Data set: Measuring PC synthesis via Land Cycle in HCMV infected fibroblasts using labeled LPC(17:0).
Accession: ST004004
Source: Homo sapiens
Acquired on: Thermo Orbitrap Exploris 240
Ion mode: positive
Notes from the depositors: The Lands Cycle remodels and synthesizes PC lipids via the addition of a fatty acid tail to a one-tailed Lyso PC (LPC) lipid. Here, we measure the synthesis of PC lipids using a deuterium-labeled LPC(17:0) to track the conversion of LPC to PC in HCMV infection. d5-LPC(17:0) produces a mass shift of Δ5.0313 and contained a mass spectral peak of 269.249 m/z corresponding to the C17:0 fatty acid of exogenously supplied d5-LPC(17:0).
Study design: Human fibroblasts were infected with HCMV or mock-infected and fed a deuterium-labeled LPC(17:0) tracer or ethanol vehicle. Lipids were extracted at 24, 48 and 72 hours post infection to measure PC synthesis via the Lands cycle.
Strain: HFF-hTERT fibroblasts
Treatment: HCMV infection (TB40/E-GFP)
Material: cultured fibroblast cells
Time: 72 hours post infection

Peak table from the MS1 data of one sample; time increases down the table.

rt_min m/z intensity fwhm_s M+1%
8.88 776.652 1.9e5 16 -
8.88 709.718 1.8e5 4 48
8.88 850.631 1.4e5 5 44
8.88 427.393 1.3e5 4 -
8.88 586.592 1.1e5 4 -
8.88 646.650 9.8e4 3 -
8.88 1037.633 9.5e4 5 -
8.89 684.614 1.0e6 6 53
8.89 794.604 9.9e4 6 -
8.89 895.698 9.6e4 17 -
8.89 664.623 9.4e4 4 -
8.90 453.394 1.2e6 5 29
8.90 663.495 1.7e5 4 43
8.90 625.540 1.3e5 5 -
8.91 481.425 9.7e5 6 28
8.91 537.523 6.0e5 4 33
8.91 555.535 5.4e5 4 30
8.91 577.517 5.0e5 4 39
8.91 332.321 3.7e5 5 -
8.91 641.627 2.8e5 19 -
8.91 656.655 2.5e5 4 54
8.91 669.578 2.3e5 4 -
8.91 882.694 1.1e5 12 82
8.91 716.558 1.1e5 5 -
8.91 715.509 1.0e5 4 -
8.91 741.713 9.6e4 5 -
8.92 703.697 5.7e5 4 49
8.92 1295.145 1.3e5 3 72
8.92 874.712 1.3e5 5 -
8.92 692.636 1.0e5 4 -
8.92 781.575 9.9e4 23 -
8.93 619.603 1.0e6 4 39
8.93 775.746 6.3e5 6 60
8.93 674.625 5.1e5 5 47
8.93 657.543 2.8e5 8 47
8.93 696.608 2.7e5 4 66
8.93 612.610 2.2e5 5 -
8.93 686.585 2.0e5 3 -
8.93 1318.233 2.0e5 2 97
8.93 852.729 1.9e5 4 -
8.93 692.666 1.8e5 5 -
8.93 707.702 1.7e5 6 69
8.93 761.729 1.1e5 4 -
8.93 689.681 1.0e5 4 -
8.94 1267.149 9.6e5 4 87
8.94 735.734 7.1e5 5 42
8.94 652.588 5.6e5 8 60
8.94 584.566 5.5e5 5 38
8.94 552.572 5.4e5 5 50
8.94 802.667 4.8e5 12 -
8.94 663.534 2.8e5 6 51
8.94 839.697 2.7e5 11 -
8.94 736.681 2.7e5 8 59
8.94 702.543 1.7e5 7 36
8.94 774.749 1.5e5 6 -
8.94 738.599 1.5e5 7 54
8.94 617.550 1.5e5 8 -
8.94 537.166 9.9e4 23 53
8.94 694.672 9.9e4 7 -
8.94 907.638 9.7e4 4 -
8.95 1244.061 2.5e5 5 96
8.95 1221.095 1.8e5 4 98
8.95 786.681 1.1e5 5 -
8.95 777.655 1.0e5 15 -
8.96 534.524 6.3e5 4 41
8.96 658.578 5.4e5 4 37
8.96 755.502 2.6e5 6 53
8.96 677.486 2.3e5 5 45
8.96 681.499 2.2e5 5 51
8.96 657.585 2.0e5 9 -
8.96 700.632 1.9e5 7 -
8.96 827.701 1.7e5 4 -
8.96 685.516 1.6e5 7 -
8.96 749.485 1.6e5 5 58
8.96 784.720 1.5e5 5 51
8.97 1211.109 1.1e6 3 75
8.97 742.673 1.0e6 4 35
8.97 635.501 9.6e5 4 35
8.97 687.515 8.1e5 6 48
8.97 597.545 7.6e5 6 42
8.97 670.635 7.6e5 4 57
8.97 756.688 5.3e5 4 46
8.97 550.556 4.7e5 4 31
8.97 844.679 3.2e5 11 -
8.97 803.671 3.1e5 12 26
8.97 741.677 3.0e5 5 -
8.97 628.587 2.8e5 4 38
8.97 845.682 2.8e5 9 34
8.97 828.683 2.7e5 16 44
8.97 843.727 2.6e5 21 70
8.97 696.650 2.4e5 4 61
8.97 906.635 2.0e5 4 -
8.97 1009.805 1.8e5 5 64
8.97 704.505 1.8e5 4 -
8.97 894.694 1.8e5 13 -
8.97 1260.075 1.6e5 4 97
8.97 840.702 1.5e5 7 -
8.97 1159.965 1.3e5 4 -
8.97 887.726 1.2e5 14 52
8.97 853.686 1.2e5 14 -
